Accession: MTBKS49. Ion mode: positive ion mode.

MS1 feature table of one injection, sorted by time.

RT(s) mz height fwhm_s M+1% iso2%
293 114.962 4.1e1 5 - -
294 116.967 2.6e1 5 - -
294 734.081 6.8e1 3 - -
295 400.997 9.8e1 3 - -
295 468.968 3.3e1 3 - -
295 486.971 2.8e1 4 - -
295 582.930 2.8e1 3 - -
295 390.007 2.5e1 2 - -
295 382.834 2.4e1 4 - -
295 466.963 2.4e1 3 - -
295 431.022 7.8e1 3 - -
295 437.009 5.5e1 4 - -
295 731.075 5.4e1 3 - -
295 583.924 3.5e1 3 - -
296 690.199 7.9e1 3 - -
296 355.062 5.2e1 3 - -
296 573.029 4.0e1 3 - -
296 581.905 2.5e1 4 - -
296 235.969 9.8e1 3 - -
296 290.968 5.7e1 3 - -
296 318.964 5.0e1 3 - -
296 118.070 4.4e1 3 - -
296 450.952 3.9e1 3 - -
296 194.027 3.2e1 5 - -
296 147.995 3.2e1 4 - -
296 117.504 2.8e1 4 - -
297 283.942 9.8e1 4 - -
297 583.060 9.5e1 2 - -
297 163.948 8.7e1 4 - -
297 277.958 8.3e1 3 - -
297 137.991 8.3e1 5 - -
297 294.956 7.3e1 4 - -
297 207.987 6.9e1 2 - -
297 236.958 6.3e1 3 - -
297 292.941 6.1e1 2 - -
297 269.930 6.1e1 4 - -
297 207.491 5.1e1 2 - -
297 473.982 5.0e1 3 - -
297 204.989 4.7e1 3 - -
297 237.964 4.6e1 4 - -
297 191.080 3.9e1 3 - -
297 100.961 3.7e1 7 - -
297 261.972 3.6e1 3 - -
297 251.960 3.1e1 3 - -
297 208.986 2.7e1 2 - -
297 146.996 5.6e1 5 - -
297 184.043 3.4e1 5 - -
297 149.024 3.4e1 14 - -
297 296.952 2.5e1 3 - -
298 366.994 4.7e1 2 - -
299 147.938 6.4e1 4 - -
299 285.930 5.5e1 4 - -
299 133.973 3.2e1 7 - -
300 283.934 5.2e1 3 - -
300 135.971 2.4e1 16 - -
300 141.960 8.0e1 7 - -
300 156.992 2.5e1 9 - -
301 114.958 4.5e1 13 - -
302 355.116 5.1e1 4 - -
302 384.839 2.3e1 11 - -
302 130.967 4.9e1 10 - -
302 563.060 2.6e1 4 - -
302 112.957 2.4e1 8 - -
302 281.047 2.3e1 5 - -
303 140.993 1.0e2 25 - -
303 119.958 3.1e1 7 - -
303 182.192 2.4e1 6 - -
304 474.039 6.1e1 3 - -
304 142.991 4.6e1 10 - -
304 297.084 3.2e1 7 - -
304 133.930 2.6e1 14 - -
304 185.987 2.3e1 21 - -
304 176.112 3.7e1 3 - -
304 476.036 3.1e1 3 - -
304 108.515 2.3e1 26 - -
305 207.066 3.5e1 8 - -
305 187.923 2.3e1 9 - -
306 423.203 4.1e1 3 - -
306 350.114 8.2e1 4 - -
306 119.960 3.5e1 11 - -
306 160.041 2.8e1 4 - -
306 153.961 2.5e1 7 - -
307 300.860 2.5e1 9 - -
308 128.951 4.6e1 36 - -
309 100.958 3.7e1 12 - -
310 108.963 2.6e1 26 - -
310 149.022 3.5e1 7 - -
310 176.958 2.9e1 3 - -
313 182.961 6.3e1 51 - -
313 177.053 5.0e1 25 - -
313 384.833 2.4e1 8 - -
314 512.154 7.2e1 3 - -
314 130.967 4.1e1 9 - -
314 111.520 2.4e1 5 - -
314 112.958 2.8e1 13 - -
315 142.991 4.1e1 9 - -
315 223.986 2.4e1 9 - -
315 126.970 2.5e1 7 - -
316 799.297 3.8e1 3 - -
316 116.968 2.8e1 20 - -
316 133.975 4.7e1 28 - -
317 427.052 5.3e1 3 - -
317 388.158 2.4e1 3 - -
317 130.064 2.3e1 5 - -
317 187.928 2.3e1 9 - -
318 185.115 4.1e1 3 - -
318 100.959 3.7e1 8 - -
318 297.083 3.2e1 7 - -
318 283.007 3.1e1 3 - -
318 429.041 2.6e1 3 - -
318 142.991 3.5e1 4 - -
319 162.989 3.3e1 4 - -
319 178.990 6.5e1 66 - -
322 156.990 2.3e1 7 - -
323 575.165 3.6e1 4 - -
323 177.057 3.4e1 5 - -
324 298.862 2.7e1 7 - -
324 159.065 2.5e1 4 - -
324 133.931 2.5e1 13 - -
324 108.961 2.4e1 9 - -
324 149.024 3.7e1 23 - -
325 119.958 3.1e1 17 - -
326 186.974 9.2e1 9 - -
326 140.994 8.5e1 13 - -
326 142.990 4.5e1 10 - -
326 178.987 5.1e1 4 - -
326 100.957 2.8e1 4 - -
326 380.842 2.3e1 4 - -
327 871.317 3.2e1 4 - -
327 297.078 2.5e1 3 - -
328 116.959 3.8e1 4 - -
328 207.146 2.8e1 4 - -
328 126.967 2.9e1 16 - -
328 153.964 2.3e1 7 - -
330 149.932 7.4e1 69 - -
330 267.892 2.5e1 4 - -
331 118.961 2.3e1 18 - -
331 130.065 6.7e1 4 - -
332 133.976 4.6e1 27 - -
334 130.966 4.4e1 26 - -
335 114.961 5.0e1 19 - -
335 141.985 3.1e1 9 - -
335 108.962 2.8e1 16 - -
335 139.988 7.9e1 73 - -
335 187.925 2.8e1 5 - -
335 384.836 2.7e1 8 - -
335 158.001 2.3e1 8 - -
336 186.976 7.8e1 7 - -
336 745.265 2.6e1 3 - -
336 135.929 2.4e1 10 - -
337 100.957 3.6e1 6 - -
338 229.140 6.2e1 3 - -
338 688.241 3.6e1 4 - -
339 207.158 7.1e1 3 - -
339 281.052 2.5e1 9 - -
339 130.968 3.4e1 7 - -
339 156.990 2.5e1 12 - -
340 142.987 4.2e1 3 - -
340 100.961 2.9e1 5 - -
340 187.922 2.4e1 7 - -
340 186.970 9.7e1 9 - -
340 665.278 3.8e1 3 - -
340 382.840 2.3e1 6 - -
341 140.991 9.9e1 7 - -
341 177.055 4.9e1 16 - -
341 128.952 4.1e1 29 - -
341 545.200 2.3e1 5 - -
342 141.958 8.3e1 13 - -
342 102.091 2.6e1 20 - -
344 140.996 8.5e1 6 - -
345 142.990 4.6e1 7 - -
346 126.967 3.3e1 15 - -
346 149.022 3.8e1 23 - -
348 119.959 3.1e1 22 - -
349 171.149 4.1e1 6 - -
349 299.950 3.3e1 3 - -
349 214.031 2.7e1 3 - -
350 241.198 7.1e1 4 30 -
351 114.958 4.8e1 19 - -
351 100.957 3.2e1 21 - -
352 135.970 2.7e1 17 - -
352 142.991 4.0e1 6 - -
352 313.899 2.3e1 7 - -
352 108.961 2.3e1 16 - -
353 154.966 8.1e1 101 - -
354 125.965 7.6e1 53 - -
354 513.055 4.6e1 4 - -
354 141.959 8.1e1 26 - -
354 124.961 3.0e1 19 - -
355 111.519 2.3e1 6 - -
355 153.959 2.3e1 4 - -
356 635.266 1.0e2 4 - -
356 114.958 4.4e1 9 - -
356 297.082 3.9e1 12 - -
356 636.277 3.8e1 4 - -
356 126.964 2.7e1 6 - -
356 118.964 2.3e1 14 - -
357 142.989 3.9e1 6 - -
357 147.933 9.0e1 66 - -
357 130.967 3.8e1 18 - -
